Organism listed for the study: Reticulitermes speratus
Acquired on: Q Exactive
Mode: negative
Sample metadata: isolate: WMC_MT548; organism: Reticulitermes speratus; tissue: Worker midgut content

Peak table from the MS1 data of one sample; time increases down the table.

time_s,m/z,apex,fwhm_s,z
433,327.887,1.7e4,26,-
433,318.907,1.6e4,32,-
433,396.838,1.5e4,19,-
433,472.904,1.5e4,14,-
433,455.786,1.5e4,13,-
433,334.914,1.4e4,16,-
433,294.915,1.3e4,10,-
437,354.958,1.8e4,9,-
437,300.912,1.3e4,64,-
439,312.912,3.1e4,131,-
441,421.841,1.8e4,14,-
441,485.838,1.5e4,24,-
441,394.839,1.4e4,62,-
441,444.888,1.4e4,88,-
442,337.952,1.6e4,43,-
442,468.816,1.6e4,61,-
442,508.874,1.5e4,20,-
442,296.900,1.3e4,84,-
442,491.823,1.3e4,12,-
445,453.821,2.2e4,51,-
445,493.819,1.7e4,25,-
445,389.892,1.5e4,28,-
445,291.911,1.3e4,8,-
446,340.906,2.1e4,236,-
448,472.834,3.7e4,23,-
448,380.865,1.5e4,37,-
448,277.876,1.3e4,19,-
448,445.831,1.3e4,19,-
449,295.915,1.6e4,20,-
449,294.954,1.5e4,95,-
449,313.239,1.4e4,37,-
449,520.777,1.3e4,25,-
451,414.877,2.5e4,52,-
451,410.884,1.5e4,67,-
451,298.964,1.5e4,30,-
451,226.966,1.4e4,21,-
451,340.855,1.4e4,19,-
451,417.285,1.3e4,25,-
452,469.780,1.8e4,104,-
452,703.261,1.6e4,25,-
